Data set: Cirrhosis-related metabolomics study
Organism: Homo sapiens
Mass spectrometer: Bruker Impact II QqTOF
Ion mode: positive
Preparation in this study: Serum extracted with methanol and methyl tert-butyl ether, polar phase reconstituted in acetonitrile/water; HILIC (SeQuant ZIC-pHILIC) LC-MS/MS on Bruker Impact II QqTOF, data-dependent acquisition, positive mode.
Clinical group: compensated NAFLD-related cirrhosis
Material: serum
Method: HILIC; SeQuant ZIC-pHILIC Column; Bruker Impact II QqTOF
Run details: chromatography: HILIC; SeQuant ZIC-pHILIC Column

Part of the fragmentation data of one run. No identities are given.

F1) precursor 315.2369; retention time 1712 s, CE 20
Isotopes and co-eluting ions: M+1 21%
315.237  100; 193.129  41; 91.059  33

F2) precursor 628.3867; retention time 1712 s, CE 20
628.386  100

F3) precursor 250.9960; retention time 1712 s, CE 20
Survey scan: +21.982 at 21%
241.994  100; 223.983  91

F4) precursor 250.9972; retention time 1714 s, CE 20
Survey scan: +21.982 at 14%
223.982  100; 241.995  77; 250.993  58; 196.973  56

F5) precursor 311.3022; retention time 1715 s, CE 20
91.058  100

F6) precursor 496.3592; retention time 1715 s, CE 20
184.081  100; 104.110  80

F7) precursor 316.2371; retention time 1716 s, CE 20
315.238  100

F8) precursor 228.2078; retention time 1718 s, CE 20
95.090  100; 81.073  53; 83.090  42

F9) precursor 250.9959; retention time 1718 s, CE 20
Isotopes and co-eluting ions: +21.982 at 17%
223.982  100; 241.993  95

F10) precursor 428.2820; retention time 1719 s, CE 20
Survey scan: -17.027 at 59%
313.281  100; 393.249  78; 155.015  35; 314.282  22; 119.090  21

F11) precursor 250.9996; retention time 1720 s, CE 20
223.982  100; 241.994  97; 196.971  57

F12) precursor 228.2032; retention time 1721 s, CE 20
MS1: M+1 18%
95.090  100; 81.074  56

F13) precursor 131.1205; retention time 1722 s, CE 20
73.068  100

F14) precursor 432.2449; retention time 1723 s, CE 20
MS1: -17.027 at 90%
119.090  100

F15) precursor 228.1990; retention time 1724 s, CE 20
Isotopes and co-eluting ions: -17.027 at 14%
95.090  100; 67.058  49; 83.089  43; 109.106  43

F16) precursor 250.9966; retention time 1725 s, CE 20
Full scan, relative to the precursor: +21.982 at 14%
241.993  100; 196.971  84; 223.983  82; 250.994  65

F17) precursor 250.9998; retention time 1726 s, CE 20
223.983  100; 241.993  92; 196.971  83

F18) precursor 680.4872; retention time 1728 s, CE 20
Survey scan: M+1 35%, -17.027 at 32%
663.465  100; 664.468  44

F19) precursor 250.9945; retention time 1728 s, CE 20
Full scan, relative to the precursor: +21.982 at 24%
223.983  100; 196.971  71; 250.995  67; 241.994  66

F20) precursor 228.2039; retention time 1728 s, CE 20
95.089  100; 81.074  53; 109.106  50

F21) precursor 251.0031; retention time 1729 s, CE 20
223.984  100; 241.993  89; 196.971  54

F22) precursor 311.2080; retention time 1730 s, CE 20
311.208  100; 91.058  66; 295.176  50

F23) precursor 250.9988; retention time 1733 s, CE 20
223.982  100; 241.993  76

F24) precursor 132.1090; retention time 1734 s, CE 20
73.068  100; 86.100  49

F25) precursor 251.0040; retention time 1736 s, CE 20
241.994  100; 223.984  86; 196.971  45

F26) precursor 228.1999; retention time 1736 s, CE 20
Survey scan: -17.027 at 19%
95.090  100; 109.106  68

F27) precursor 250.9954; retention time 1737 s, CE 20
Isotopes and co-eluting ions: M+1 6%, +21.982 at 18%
223.981  100; 241.995  72; 196.971  62

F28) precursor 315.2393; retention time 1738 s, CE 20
315.239  100; 91.059  89; 193.128  76; 81.074  57

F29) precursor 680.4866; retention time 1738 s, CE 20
663.465  100; 664.474  47; 665.469  21; 607.401  18

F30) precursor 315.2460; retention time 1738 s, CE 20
91.059  100

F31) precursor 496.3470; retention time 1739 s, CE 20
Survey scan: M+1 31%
496.349  100; 184.081  35; 104.112  31

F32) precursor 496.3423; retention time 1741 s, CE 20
496.348  100; 184.079  62; 104.113  45

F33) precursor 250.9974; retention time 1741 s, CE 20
223.983  100; 241.995  79; 196.973  65

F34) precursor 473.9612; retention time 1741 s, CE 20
361.284  100

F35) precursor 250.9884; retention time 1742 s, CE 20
223.983  100; 241.995  93; 196.971  61

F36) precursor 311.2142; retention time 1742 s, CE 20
91.058  100

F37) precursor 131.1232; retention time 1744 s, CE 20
73.068  100

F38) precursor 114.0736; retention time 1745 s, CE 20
114.072  100

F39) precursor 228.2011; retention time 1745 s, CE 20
95.090  100; 81.074  61; 83.089  48; 67.058  47; 109.105  43

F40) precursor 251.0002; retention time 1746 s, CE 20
223.983  100; 241.993  96; 196.973  55

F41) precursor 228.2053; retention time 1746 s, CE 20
95.089  100; 81.074  68; 109.104  68; 83.089  56

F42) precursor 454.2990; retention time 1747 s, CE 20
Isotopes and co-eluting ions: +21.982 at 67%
339.297  100; 337.281  83; 155.016  76; 419.265  68

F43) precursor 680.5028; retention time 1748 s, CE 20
663.464  100; 664.468  35; 665.470  16; 607.406  15

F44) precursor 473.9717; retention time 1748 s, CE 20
464.966  100

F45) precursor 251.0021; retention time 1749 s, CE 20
223.983  100; 241.994  86; 196.973  56

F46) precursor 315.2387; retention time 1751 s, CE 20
315.241  100; 91.059  74

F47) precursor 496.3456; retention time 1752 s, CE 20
496.347  100; 104.111  65; 184.078  50

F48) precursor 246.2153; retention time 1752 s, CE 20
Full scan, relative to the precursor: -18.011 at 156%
246.213  100

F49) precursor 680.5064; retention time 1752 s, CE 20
663.462  100; 664.464  46

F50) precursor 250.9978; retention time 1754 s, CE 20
223.983  100; 241.994  83; 250.995  49; 196.973  48

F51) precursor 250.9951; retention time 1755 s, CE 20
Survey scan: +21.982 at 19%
223.983  100; 241.996  95; 250.993  55; 196.971  53

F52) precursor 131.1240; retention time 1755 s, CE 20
73.068  100; 86.100  40

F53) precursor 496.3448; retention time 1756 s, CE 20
496.347  100; 184.081  61; 104.111  49

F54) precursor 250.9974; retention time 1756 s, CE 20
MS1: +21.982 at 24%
241.994  100; 223.982  61; 196.973  55; 250.994  53

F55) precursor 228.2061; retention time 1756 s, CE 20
95.090  100

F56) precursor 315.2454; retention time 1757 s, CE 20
91.058  100

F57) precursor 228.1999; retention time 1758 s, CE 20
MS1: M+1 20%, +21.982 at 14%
95.090  100; 109.107  55

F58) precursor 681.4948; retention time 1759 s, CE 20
663.466  100; 664.466  43; 607.402  18

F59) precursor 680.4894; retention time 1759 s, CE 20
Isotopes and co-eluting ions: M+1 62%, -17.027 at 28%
663.463  100; 664.467  58; 665.477  21; 607.405  20

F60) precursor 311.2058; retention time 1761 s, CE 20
91.058  100; 311.205  77
